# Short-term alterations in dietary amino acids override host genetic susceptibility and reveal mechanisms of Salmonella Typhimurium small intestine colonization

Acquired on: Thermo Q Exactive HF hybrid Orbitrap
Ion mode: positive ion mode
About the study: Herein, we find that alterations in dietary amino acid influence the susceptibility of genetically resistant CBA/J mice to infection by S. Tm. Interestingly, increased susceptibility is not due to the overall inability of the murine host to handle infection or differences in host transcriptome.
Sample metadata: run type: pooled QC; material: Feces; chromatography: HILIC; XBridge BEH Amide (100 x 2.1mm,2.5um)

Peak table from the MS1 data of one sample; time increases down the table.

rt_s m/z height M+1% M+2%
125 485.2879 4.5e5 - -
125 289.1393 4.4e5 - -
125 166.0863 4.0e5 - -
126 297.1445 1.2e6 17 -
126 342.2022 1.0e6 16 -
126 536.3256 8.7e5 37 -
126 418.3311 4.1e5 - -
126 252.0866 3.3e5 - -
127 192.0689 6.0e5 - -
127 144.0656 3.4e5 - -
128 538.3869 8.5e5 36 -
128 317.1342 7.2e5 15 -
128 184.0734 5.8e5 - -
128 552.4026 5.3e5 33 -
128 413.1740 4.8e5 21 -
128 542.3237 4.5e5 29 -
128 122.0964 3.9e5 - -
130 147.0441 2.1e6 12 -
130 758.5690 1.4e6 45 -
130 222.0761 1.3e6 15 -
130 700.3373 4.3e5 35 -
130 316.1866 3.4e5 - -
130 536.3714 3.4e5 - -
130 998.5848 3.2e5 - -
131 402.2850 1.2e6 26 -
131 703.5746 7.5e5 51 17
131 514.2645 6.5e5 30 -
131 510.3897 5.6e5 25 -
131 124.0823 5.5e5 - -
131 784.5842 4.2e5 52 -
131 538.4228 3.4e5 - -
132 508.3403 5.5e5 27 -
132 577.3737 3.6e5 - -
133 494.3242 1.4e6 31 -
133 102.1278 1.0e6 - -
133 127.0502 8.8e5 - -
133 500.3586 3.5e5 - -
134 482.3592 4.7e5 30 -
134 392.2544 4.1e5 37 -
136 417.1178 5.1e5 28 -
136 216.1020 4.9e5 - -
136 587.3724 4.1e5 45 -
137 556.2575 8.8e5 36 -
137 478.2927 5.0e5 29 -
137 184.0606 3.2e5 - -
137 395.1814 3.0e5 - -
137 153.0659 3.0e5 - -
138 331.2049 1.6e6 21 -
138 338.1709 5.3e5 - -
138 484.2888 4.0e5 - -
138 545.3635 3.8e5 34 -
139 480.3086 8.5e5 27 -
139 522.2862 7.3e5 37 -
139 324.1554 3.0e5 - -
139 125.0733 3.0e5 - -
141 515.2871 2.6e6 - -
141 410.1810 1.2e6 25 -
141 581.3549 9.9e5 25 -
141 468.3085 7.0e5 25 -
141 516.2799 4.6e5 - -
141 1016.6315 4.0e5 - -
141 126.0219 3.9e5 - -
141 467.2817 3.1e5 - -
142 995.5679 1.5e6 54 -
142 328.1866 7.9e5 19 -
142 561.3377 6.6e5 31 -
142 409.1729 4.4e5 - -
142 981.6216 4.4e5 62 -
142 575.3175 3.0e5 - -
143 638.3470 1.1e6 34 -
143 121.0396 1.1e6 - -
143 301.1183 5.7e5 20 -
143 650.3898 5.6e5 - -
143 573.3568 5.0e5 - -
143 129.3299 5.0e5 - -
143 140.0473 3.4e5 - -
143 870.5549 3.0e5 62 -
143 91.0546 2.9e5 - -
144 517.2850 6.6e5 - -
144 1030.6068 6.6e5 60 26
144 340.1866 5.5e5 - -
144 478.2623 5.4e5 39 -
144 652.3265 5.2e5 - -
144 93.0450 4.0e5 - -
144 517.2941 3.9e5 - -
144 1017.6301 3.2e5 - -
146 621.2657 7.7e5 37 -
146 468.3453 5.6e5 - -
146 499.3200 4.2e5 - -
146 519.1139 4.0e5 32 -
146 531.2622 3.7e5 - -
146 462.2676 3.6e5 33 -
146 536.1655 3.1e5 - -
146 1009.5484 3.0e5 59 48
147 369.1655 2.1e6 22 -
147 1013.5797 1.9e6 60 29
147 454.2928 1.2e6 27 -
147 556.3307 8.3e5 - -
147 489.3095 8.2e5 27 -
147 520.3314 7.7e5 - -
147 457.3384 6.8e5 22 -
147 132.8246 4.0e5 - -
147 810.6001 3.0e5 - -
147 346.1971 3.0e5 - -
148 151.0754 6.4e5 13 -
148 339.1550 6.0e5 21 -
148 575.3728 4.6e5 43 -
148 205.0643 4.3e5 - -
148 228.1959 3.9e5 - -
148 420.1799 3.7e5 - -
148 246.1601 2.9e5 - -
148 317.1893 2.9e5 - -
149 358.2699 9.1e5 22 -
149 218.0959 5.1e5 - -
149 760.5849 4.5e5 71 20
149 985.5840 3.4e5 - -
150 243.1340 1.7e6 15 -
152 160.1081 5.3e5 - -
152 184.1082 4.5e5 - -
152 457.2115 3.8e5 - -
153 150.0914 5.6e5 - -
153 450.2672 4.8e5 - -
153 144.1020 4.6e5 - -
153 116.1069 4.4e5 - -
154 560.3417 4.4e5 - -
154 258.1701 2.9e5 - -
156 546.3210 4.3e5 19 -
158 176.1282 5.5e5 - -
158 566.3356 5.4e5 - -
158 925.5202 5.3e5 52 20
159 761.3024 6.3e5 45 16
159 555.3101 5.7e5 26 -
159 124.0393 5.4e5 - -
159 100.1122 5.2e5 - -
159 374.2537 4.9e5 22 -
160 559.3416 7.0e5 - -
160 346.2225 6.3e5 18 -
160 461.1081 3.4e5 28 -
160 526.1922 3.2e5 29 -
162 245.0955 1.0e6 12 -
162 433.1341 3.3e5 - -
162 1027.5590 3.2e5 62 -
162 332.1813 2.9e5 - -
163 466.3164 1.4e6 30 6
163 261.1445 1.1e6 15 -
163 483.3432 8.2e5 27 -
163 786.6007 5.9e5 46 -
163 296.1606 4.5e5 14 -
163 162.0761 3.6e5 - -
163 299.1238 3.1e5 - -
164 246.1701 1.6e6 12 -
164 536.2652 8.1e5 30 -
164 180.1020 6.9e5 13 -
164 378.2387 5.9e5 22 -
164 443.3229 4.5e5 26 -
164 491.1887 4.3e5 43 -
166 553.2942 7.5e5 32 -
166 212.1030 5.2e5 - -
166 630.4212 4.1e5 35 -
167 128.0818 4.4e5 - -
167 301.1183 3.9e5 - -
167 195.0766 3.3e5 - -
169 344.2067 8.6e5 18 -
169 253.1060 4.7e5 - -
169 666.3856 4.2e5 - -
169 440.2490 3.7e5 - -
169 337.1870 3.1e5 20 -
170 97.0762 9.1e5 - -
170 152.0707 3.4e5 - -
172 406.2074 6.4e5 21 -
172 429.2340 5.2e5 - -
172 247.1443 3.9e5 - -
173 582.3286 7.8e5 40 -
173 263.1027 6.9e5 - -
173 376.2245 5.0e5 22 -
173 541.3014 3.5e5 - -
174 528.3754 9.3e5 28 -
174 425.2389 3.7e5 - -
174 504.2067 3.0e5 - -
175 344.2543 2.0e6 25 -
175 302.1963 1.3e6 16 -
175 126.0219 8.8e5 - -
178 468.2499 7.8e5 - -
178 441.3073 6.0e5 - -
178 303.3324 4.2e5 - -
178 503.1185 3.5e5 - -
178 140.0817 2.9e5 - -
180 530.2230 8.5e5 - -
180 83.0608 6.6e5 - -
180 433.1338 4.5e5 - -
180 417.2344 3.9e5 - -
180 133.5824 3.6e5 - -
180 257.1132 3.0e5 - -
181 482.2850 1.8e6 - -
181 151.0615 5.3e5 - -
181 429.3071 4.5e5 - -
181 291.0975 3.6e5 - -
181 114.6211 3.3e5 - -
182 518.3032 2.3e6 - -
182 537.3270 8.5e5 - -
